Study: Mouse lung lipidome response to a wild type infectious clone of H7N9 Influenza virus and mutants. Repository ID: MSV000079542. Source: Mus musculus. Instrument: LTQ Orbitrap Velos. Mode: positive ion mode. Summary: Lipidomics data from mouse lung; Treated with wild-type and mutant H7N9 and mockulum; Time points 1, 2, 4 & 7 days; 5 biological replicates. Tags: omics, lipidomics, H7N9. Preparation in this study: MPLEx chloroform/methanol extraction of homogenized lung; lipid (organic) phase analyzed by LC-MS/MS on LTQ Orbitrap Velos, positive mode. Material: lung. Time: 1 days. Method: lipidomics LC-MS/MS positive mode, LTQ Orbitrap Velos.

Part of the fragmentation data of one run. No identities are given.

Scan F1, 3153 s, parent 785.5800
104.1069|13
124.9998|44
184.0732|999
185.0769|292
186.0775|205
187.0815|21

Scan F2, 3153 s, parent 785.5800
183.9806|999
184.9801|355
185.9782|251
187.0305|38
498.3958|13
502.3710|16
529.3733|14
602.5848|18
657.2211|14
725.5695|35
726.5023|89
766.7488|14
767.6479|19
785.5779|101

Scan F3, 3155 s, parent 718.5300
184.0247|110
185.0325|14
549.5304|71
575.6046|94
576.6522|156
577.5415|999
578.2433|51
700.6383|21

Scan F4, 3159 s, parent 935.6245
96.0809|23
163.1113|11
219.1742|205
311.2371|15
316.1297|12
338.2478|68
411.2030|28
467.2650|999
499.2912|22
685.4323|125
717.4586|128
903.5987|55
935.6249|944

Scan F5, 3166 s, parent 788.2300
184.0418|152
355.0950|45
371.0970|65
445.1076|28
603.6228|236
646.5575|26
647.5854|971
665.5690|62
728.5549|37
729.5510|29
745.5197|999
746.5519|24
769.7009|24
770.6163|41

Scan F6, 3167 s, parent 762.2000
120.9662|21
124.9992|12
164.0081|43
184.0732|999
185.0769|318
186.0777|227
187.0814|24
599.5061|18
621.4857|101
719.4613|29

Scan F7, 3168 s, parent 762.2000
184.0592|999
185.0539|372
186.0616|266
187.0513|44
355.1144|80
356.1017|42
357.0742|76
371.0982|102
372.1293|56
373.0827|101
445.2057|48
447.1256|63
621.5537|287
719.5391|283

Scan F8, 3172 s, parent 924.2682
269.1028|23
281.1788|51
341.0903|115
355.0773|282
371.2567|112
429.1369|380
429.9804|27
445.1896|146
462.9766|29
526.3882|23
651.2521|65
889.2126|999
889.8566|27
905.9454|57

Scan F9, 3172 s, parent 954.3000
266.9800|244
281.2492|330
355.1224|574
356.1290|400
357.1216|347
371.0075|273
372.2444|180
429.1227|999
430.0927|575
431.1097|953
446.0405|215
447.1937|456
503.0619|193
891.2513|496

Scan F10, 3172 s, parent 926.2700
208.2544|47
282.0496|46
341.2427|109
355.1905|149
357.0798|80
430.2095|189
431.1606|135
445.1932|43
447.3053|49
653.2493|103
682.7612|93
867.7710|145
890.3998|128
891.3322|999

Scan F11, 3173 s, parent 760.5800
183.9937|999
184.9895|249
185.9739|110
355.0434|39
371.1547|35
445.1276|15

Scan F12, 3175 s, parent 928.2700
283.1564|97
342.0173|61
356.9232|109
373.9483|108
429.0998|111
431.1380|77
432.1515|70
446.3430|85
447.2187|86
604.5271|227
868.4869|57
892.4017|477
893.3384|999
910.1968|56

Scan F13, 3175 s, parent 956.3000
342.0729|290
343.2418|314
355.1159|247
356.2806|506
357.0600|265
429.1719|291
430.1483|660
431.2183|999
432.2757|805
433.2050|342
447.2272|263
892.5613|425
893.3129|620
938.7393|528

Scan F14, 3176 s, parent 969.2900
313.8444|999
417.3504|582
568.3509|291
685.3861|655
846.8196|178
882.1222|606
942.0607|868
951.7238|388

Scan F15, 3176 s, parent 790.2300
184.0328|121
357.0468|26
371.0589|43
373.0846|29
444.9789|27
503.2310|32
605.5684|568
648.5818|176
649.5400|999
730.5222|30
741.1959|33
746.5211|181
747.5154|55
772.5846|37

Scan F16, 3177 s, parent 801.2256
184.0251|999
478.3629|122
616.6554|109
629.6768|269
630.6030|144
659.6776|357
660.6409|520
741.6390|479
742.6721|459
743.6487|320
757.6440|143
758.5524|106
782.8083|435
783.6667|538

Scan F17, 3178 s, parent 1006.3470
603.5464|482
707.6692|475
761.9141|612
801.8729|510
811.6049|621
897.7358|479
908.6926|458
916.8973|387
942.6073|380
946.3486|643
948.8575|543
951.9447|462
988.8752|999
989.8278|609

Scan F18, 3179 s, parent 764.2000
95.0856|39
120.9661|211
164.0081|282
184.0730|999
185.0766|139
186.0777|129
287.0050|46
313.2726|51
357.0670|94
358.0672|51
600.5004|51
601.5182|229
622.4866|155
623.5004|439

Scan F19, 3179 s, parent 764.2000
184.0371|43
355.0718|29
357.0630|71
371.1347|37
372.1246|38
373.0860|101
374.1666|29
375.1061|34
447.1400|42
449.1046|29
622.6379|84
623.6068|999
720.5751|56
721.5485|153

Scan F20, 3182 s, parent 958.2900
342.0748|269
357.1114|999
358.0506|312
373.3037|230
375.3430|272
430.1332|342
431.3784|996
432.2000|467
433.0786|530
433.9070|235
882.8130|212
895.1372|689
940.1329|617
940.8258|309

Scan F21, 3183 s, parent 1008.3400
247.2781|811
397.1746|660
502.5772|575
604.8800|429
699.1348|528
726.4264|496
870.1470|500
903.7827|533
914.7047|587
948.3521|465
976.7565|470
990.0161|978
990.8286|999
991.8535|978

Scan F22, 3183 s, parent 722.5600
98.9843|11
104.1071|12
125.0000|77
146.9819|17
184.0735|999
185.0771|253
186.0778|116

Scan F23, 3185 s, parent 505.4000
184.0851|124
221.0802|131
281.0231|564
282.0875|497
283.0592|999
301.1130|144
417.0654|554
442.3848|140
445.3195|131
460.2786|710
487.4024|900
488.3816|280
489.1384|241
497.4343|109

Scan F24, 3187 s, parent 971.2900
325.0867|638
341.0770|326
686.9700|502
688.6117|588
799.3127|402
831.8235|722
833.7314|424
863.4012|589
906.9573|464
911.0597|778
935.6399|317
952.8311|769
953.6591|821
955.0283|999

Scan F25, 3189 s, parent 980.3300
281.0904|479
341.1653|292
429.1321|483
503.2256|831
682.7587|283
724.4237|262
772.9969|240
780.6783|493
783.5769|496
920.9469|505
921.7469|392
922.4961|354
961.6511|280
962.8633|999

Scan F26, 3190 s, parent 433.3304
85.0726|307
99.0619|149
127.0386|557
141.0493|621
148.9850|174
275.1100|892
289.1669|999
293.1030|279
307.1476|258
320.8811|536
322.8982|419
343.0635|89
344.9890|205
415.4394|132

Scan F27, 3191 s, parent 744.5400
184.0318|54
575.5818|114
601.6136|90
602.6477|132
603.5953|999
604.6667|13
684.5518|32
685.5312|86
726.5677|11

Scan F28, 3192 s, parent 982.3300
281.2253|386
355.2812|342
357.0350|369
429.0762|573
430.3712|368
626.4374|304
641.6998|323
780.6404|353
785.7526|443
882.7067|270
922.8250|994
923.7227|433
964.3544|999
965.0271|293

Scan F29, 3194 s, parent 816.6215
184.0117|311
185.0995|34
579.1017|37
629.6248|40
630.6033|67
631.6442|999
675.5923|767
756.6658|29
757.4828|62
758.6488|644
773.6241|31
797.9469|31
798.6766|120
799.6608|31

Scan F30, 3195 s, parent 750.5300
266.2607|29
267.2579|30
364.2827|747
365.2682|999
366.2355|480
366.8652|31
385.2902|196
386.2879|379
387.2683|296
388.2027|19
609.5386|36
731.6073|37
732.5491|352
733.2625|22

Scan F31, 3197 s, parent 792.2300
184.0452|999
185.0322|185
185.9597|28
264.3307|28
481.5818|20
550.3568|51
551.4021|90
606.6306|79
612.7406|43
630.7009|22
650.5958|203
651.5951|538
732.6798|19
773.7588|18

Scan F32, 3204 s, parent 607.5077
210.9239|15
261.2486|25
265.1750|26
267.2108|20
277.2194|17
279.2399|494
293.1802|16
309.1469|22
495.2700|97
547.4017|19
551.3164|999
552.0640|15
589.5236|97
590.5461|44

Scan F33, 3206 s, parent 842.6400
183.9979|71
305.9600|81
544.4962|32
655.6058|82
656.6104|156
657.6158|999
658.4667|41
659.5425|36
701.6246|162
782.8174|34
783.5431|290
784.6250|62
824.6556|154
825.6309|27

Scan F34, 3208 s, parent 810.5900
184.0207|999
184.9890|179
185.9929|64
221.9290|55
589.6758|14
625.5486|87
669.5890|24
687.4926|33
709.5509|51
723.5723|13
728.5867|14
750.5697|51
751.6289|58
792.4211|31

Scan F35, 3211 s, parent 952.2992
267.0367|131
341.0701|367
355.1456|999
355.8246|85
371.1630|225
429.1205|865
445.1484|351
503.0592|136
651.4241|98
701.5619|312
806.8032|134
889.2075|410
934.3116|133
935.2760|161

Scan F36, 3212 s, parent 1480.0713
125.0002|67
184.0732|999
185.0770|105
198.0849|29
408.9244|27
411.2689|27
461.1584|28
534.7277|27
665.2011|30
1076.0442|27
1235.8160|45
1297.8000|129
1372.6788|26
1444.3380|26

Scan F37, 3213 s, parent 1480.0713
720.6864|573
721.6663|716
722.7277|371
732.5682|139
734.6824|118
735.6404|115
747.6459|212
758.7201|419
759.6155|999
760.6868|697
773.7808|156
774.6973|145
904.7362|106
942.7626|113

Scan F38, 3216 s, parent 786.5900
184.0302|999
185.0007|228
185.9839|74
367.2450|23
503.3558|12
521.2878|11
524.4070|12
645.5488|31
727.5643|16
743.4786|141
768.6539|14

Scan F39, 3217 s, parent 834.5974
183.9820|999
184.7794|52
548.3516|38
549.4146|29
589.5875|30
590.6620|108
627.5996|24
649.5546|207
747.6057|63
774.6285|37
775.5437|29
776.7202|29
789.6829|53
816.6805|38

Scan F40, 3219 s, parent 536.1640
147.0657|42
149.0449|575
167.0554|127
221.0843|124
223.0635|112
225.0429|42
239.0950|63
281.0513|786
299.0619|999
326.9657|63
341.0181|108
344.9765|229
359.0287|168
415.0369|501

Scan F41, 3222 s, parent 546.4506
123.1308|32
447.3425|921
465.4106|65
483.2741|159
486.4964|45
487.3066|28
488.5265|45
489.3225|32
501.3177|167
502.3405|47
511.4399|43
528.4858|551
529.6959|999
530.6690|26

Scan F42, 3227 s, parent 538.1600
149.0448|909
151.0415|252
167.0551|183
223.0655|140
281.0510|661
282.0513|304
283.0482|720
299.0616|861
300.0618|398
301.0587|999
343.0161|144
346.9737|329
361.0259|235
417.0344|822

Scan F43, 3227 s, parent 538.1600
281.0252|89
282.0125|39
283.0256|108
505.0669|365
505.9717|10
521.0979|999
521.9630|16

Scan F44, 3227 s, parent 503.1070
147.0655|70
149.0448|999
167.0554|210
221.0842|181
239.0946|82
264.2690|24
281.0512|542
299.0618|754
326.9656|134
341.0179|112
344.9763|484
359.0288|165
399.0071|19
415.0366|390

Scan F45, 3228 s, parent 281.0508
105.1066|110
123.1112|91
135.0189|58
175.1957|51
181.2155|98
197.1962|66
207.0807|59
221.2569|83
223.1847|46
235.2073|83
239.2169|192
249.2311|110
262.2167|87
263.2294|999

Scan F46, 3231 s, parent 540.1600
149.0449|684
151.0416|494
281.0511|212
283.0483|739
284.0491|272
285.0456|333
299.0615|282
300.0623|290
301.0589|999
302.0596|317
303.0562|425
417.0351|227
418.0344|223
419.0328|679

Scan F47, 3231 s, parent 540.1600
281.0340|25
282.0216|28
283.0126|104
284.0067|44
285.0177|54
506.0984|20
507.1249|352
507.7390|10
523.0988|999
523.7193|34

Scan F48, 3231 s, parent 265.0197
81.0393|72
109.1089|138
123.1207|60
125.0644|54
130.9701|136
137.1347|55
167.0951|98
173.2236|70
205.1970|182
206.2209|142
207.1668|167
237.2349|51
247.1049|999
247.9798|222

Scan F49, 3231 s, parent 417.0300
171.1887|26
322.7804|26
326.9653|58
327.9662|45
328.9635|269
344.9777|160
345.9759|137
346.9740|999
355.6688|31
381.1628|27
401.0036|40
405.8610|30
415.0200|37
417.0348|803

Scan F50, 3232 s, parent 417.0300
271.1780|23
275.2877|25
311.2916|17
317.2623|21
326.9743|127
328.0531|214
328.9655|999
330.0275|39
346.8087|28
359.3362|28
371.2728|48
375.2308|21
399.3916|52
401.0576|44

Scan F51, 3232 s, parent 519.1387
147.0658|41
149.0448|799
167.0552|168
221.0839|147
225.0428|110
239.0944|72
281.0513|773
283.0319|50
299.0616|999
326.9646|105
341.0184|71
344.9760|407
359.0277|81
415.0377|49

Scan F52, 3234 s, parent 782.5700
184.0296|999
496.3936|19
526.4790|10
598.5553|33
599.6443|16
641.6552|10
721.6005|16
722.5802|185
723.5455|122
724.5992|20

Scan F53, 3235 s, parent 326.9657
98.9843|28
311.9409|17
326.9651|999

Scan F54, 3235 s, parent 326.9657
122.9245|23
175.0368|82
183.0695|32
239.2244|29
250.9843|999
253.2691|29
263.2845|17
267.2380|30
281.2145|28
282.1838|27
283.2047|32
286.0170|18
291.1874|20
309.2658|72

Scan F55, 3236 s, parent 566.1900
177.1434|165
184.1727|83
251.1758|83
271.3264|80
311.0648|999
312.0825|127
385.1485|73
503.2306|328
506.5237|176
508.5425|135
521.2319|271
530.4103|75
548.0213|195
549.0411|334

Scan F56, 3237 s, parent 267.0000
133.0939|726
146.0043|755
166.1224|760
197.1340|828
211.1458|999
215.1721|820
253.2819|685
254.9750|571

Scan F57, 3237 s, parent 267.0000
123.1486|102
137.0134|56
139.1408|53
145.0340|62
169.0598|156
183.0776|76
192.9967|54
197.1557|95
211.0215|139
221.2330|113
225.1596|204
231.2095|88
239.2674|131
249.1410|999

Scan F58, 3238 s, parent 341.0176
138.9578|45
141.1514|56
169.1851|52
203.0972|82
209.0606|72
249.2160|73
267.2016|52
270.2780|59
299.2382|143
322.2275|175
323.2509|410
324.2758|146
325.0742|999
325.9999|795

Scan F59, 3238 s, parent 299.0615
95.0103|740
111.8511|999
141.9031|924

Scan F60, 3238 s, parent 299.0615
186.1428|166
199.1156|743
211.1128|574
217.1701|308
231.1839|187
236.1301|214
239.1800|631
253.2913|344
254.1809|774
263.2292|686
267.2682|347
281.1957|999
282.3347|345
283.0460|609

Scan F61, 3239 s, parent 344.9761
106.1218|115
183.1297|105
219.1902|122
281.2415|110
282.2121|89
284.2797|93
285.1466|239
286.1288|141
299.3009|224
300.2940|398
303.0895|736
309.2650|104
327.1359|999
328.1270|222

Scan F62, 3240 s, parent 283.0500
183.9888|5
225.1611|5
267.0155|15
281.0479|6
283.0485|999

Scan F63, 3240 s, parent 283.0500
123.0348|245
143.1271|226
158.0299|98
171.1234|112
177.2258|104
191.2095|96
195.1927|116
201.1840|103
209.1166|106
223.1173|109
247.2046|405
248.1396|174
265.3096|999
267.1226|402

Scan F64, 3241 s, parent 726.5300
267.2505|20
361.3124|159
362.3118|304
363.3159|238
364.2769|718
365.2537|999
366.2398|557
585.5747|29
666.5393|22
667.5394|30
681.4346|28
707.6895|17
708.5880|352

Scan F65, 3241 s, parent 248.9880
123.0773|236
161.1219|313
167.1220|119
173.2100|118
175.1902|196
176.1232|119
189.1563|215
191.1740|161
193.1252|123
206.0471|106
213.2222|269
231.1991|999
231.8121|185
236.9433|164

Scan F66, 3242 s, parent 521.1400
264.2862|51
281.0119|253
282.0392|151
283.0495|319
283.8408|15
299.0341|16
417.1635|28
475.3535|44
476.3831|84
502.5457|142
503.5084|103
504.4091|87
505.1392|999
505.9273|21

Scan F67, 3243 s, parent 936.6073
212.1377|214
394.3727|161
468.4170|477
631.6273|194
733.8574|219
754.7903|340
801.5437|304
816.8763|294
852.7476|262
860.6469|255
876.8175|310
878.6230|348
891.9431|249
918.8563|999

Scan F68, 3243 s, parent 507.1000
223.1241|26
280.9322|37
282.1198|44
283.0032|250
284.0667|103
285.0564|114
344.0817|28
345.0572|48
417.1451|32
417.9745|44
419.0989|107
461.3903|354
462.3636|999
489.4737|89

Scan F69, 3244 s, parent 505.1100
221.0933|121
223.2661|55
281.1014|818
282.0480|339
283.0688|999
341.1032|92
342.0816|87
343.0015|228
415.1358|54
416.1661|44
417.0954|453
460.4138|47
487.5531|39
488.3790|41

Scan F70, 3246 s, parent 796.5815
184.0046|999
412.2753|37
487.2650|12
505.2437|20
510.5082|19
526.4127|14
655.5852|201
673.5869|81
736.5483|19
737.5151|55
753.5247|738
754.5175|19
764.6910|17
778.6228|30

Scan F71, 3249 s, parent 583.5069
149.1541|38
171.1526|46
175.1476|42
203.2142|94
269.2164|153
271.2597|50
279.2568|999
285.1694|166
287.3015|82
491.5219|162
509.5074|104
538.5739|52
547.6109|82
565.6317|326

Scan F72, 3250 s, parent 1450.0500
692.6271|999
716.3917|561
718.6749|644
731.4349|241
733.7655|365
734.5518|444
758.7029|535
759.6824|395
772.3197|178
835.8595|230
849.5249|419
900.8207|200
1391.1593|244
1391.7708|198

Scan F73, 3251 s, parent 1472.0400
364.0951|54
599.5124|71
706.5964|849
720.6633|255
766.6088|999
768.5954|109
780.6503|88
870.7510|51
889.7233|55
890.6082|84
949.6857|111
1188.8561|43
1411.7920|65
1454.2454|47

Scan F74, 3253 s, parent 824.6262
184.0252|432
185.0374|67
607.6549|35
627.6612|48
639.5812|146
683.6349|83
742.7692|75
743.7953|46
761.5217|44
764.7939|77
765.5879|224
766.6399|999
806.6593|131
807.5386|37

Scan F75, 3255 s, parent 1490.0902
706.5992|252
720.5931|103
731.9429|302
732.6199|972
746.7223|167
756.6907|90
758.6425|999
759.7133|188
772.6578|130
784.6166|356
785.4003|60
941.7784|430
942.8004|340
1431.2517|101

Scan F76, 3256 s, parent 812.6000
184.0360|495
184.9872|106
186.0589|38
208.0116|12
341.3413|17
605.6879|18
627.5734|999
628.5032|25
671.6899|17
725.5388|15
753.4965|104
754.6010|17
769.6917|14
794.7323|15

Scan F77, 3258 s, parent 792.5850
184.0323|996
482.4027|10
526.3478|42
552.4330|32
607.6993|44
651.5645|999
652.2731|35
732.5400|35
733.5465|26
734.6249|119

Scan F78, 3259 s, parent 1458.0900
692.5408|999
706.6381|185
712.8876|125
716.5442|198
734.9149|81
736.6625|79
737.7134|210
742.7880|191
766.6660|617
767.5802|96
768.7143|179
780.7670|370
949.7281|125
1440.0807|223

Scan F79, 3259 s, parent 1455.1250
718.7823|37
719.6353|57
720.6449|875
721.6227|798
734.6858|866
735.6265|999
736.6876|52
737.6077|34
748.6930|119
749.6969|184
806.9738|40
820.9178|36
917.7803|41
1396.0771|184

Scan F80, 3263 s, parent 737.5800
98.9843|10
104.1071|11
124.9999|63
127.0042|13
184.0734|999
185.0770|336
186.0777|264
187.0810|38

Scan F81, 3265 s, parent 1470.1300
734.6099|577
735.6250|999
736.6008|562
748.6929|84
749.6216|145
750.6105|120
820.8149|21
821.8573|19
917.6896|27
918.6948|43
919.7468|49
1411.2252|50

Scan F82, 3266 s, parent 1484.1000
718.6631|561
732.7495|108
734.6377|517
735.7443|423
736.7141|231
737.5840|125
748.6343|384
749.6245|506
750.5862|999
764.6154|128
766.7078|639
767.6852|213
768.7392|396
1425.0341|138

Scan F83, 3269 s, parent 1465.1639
713.6539|15
731.6387|584
732.6086|12
734.6045|739
745.6313|34
748.6123|73
837.7466|16
858.6875|14
914.8197|25
917.6682|999
918.3287|37

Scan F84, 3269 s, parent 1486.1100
718.5405|993
719.5445|317
720.6355|418
735.8333|556
736.7940|274
748.7308|290
750.6526|537
751.7092|239
752.7145|223
766.7932|471
768.6764|999
769.6481|370
1119.2638|470
1120.1497|266

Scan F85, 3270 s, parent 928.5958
346.1407|136
587.6820|291
604.6472|212
634.2715|201
648.7735|211
663.4380|166
731.9064|163
734.7240|151
770.8662|170
868.8308|331
898.3541|288
900.8730|164
910.6881|999
911.6683|373

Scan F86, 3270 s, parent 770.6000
184.0381|999
184.9949|261
186.0288|89
386.3646|11
483.4758|15
587.6399|14
629.5625|48
647.5614|22
710.8503|30
711.6235|124
727.5255|211

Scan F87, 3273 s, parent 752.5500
119.0851|56
164.0124|55
184.0732|999
185.0764|197
361.2729|161
362.2787|159
363.2780|134
387.2897|99
388.2941|221
389.2958|139
391.2768|105
478.3282|120
587.7728|50
734.5348|66

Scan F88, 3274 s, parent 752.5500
184.0082|160
362.3065|221
363.2770|158
364.2620|485
365.2761|667
366.2842|299
387.3331|150
388.3196|349
389.3620|249
390.3134|698
391.3071|999
392.2825|560
611.5625|172
734.6088|774

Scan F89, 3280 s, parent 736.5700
124.9997|26
184.0731|999
185.0768|256
186.0775|107

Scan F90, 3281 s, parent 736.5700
183.9883|999
184.9836|278
185.9855|111

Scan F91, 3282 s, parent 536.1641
147.0656|48
149.0449|622
167.0554|148
221.0843|124
223.0635|95
225.0429|59
239.0948|64
281.0513|753
299.0619|999
326.9656|79
341.0180|102
344.9764|273
359.0285|152
415.0368|351
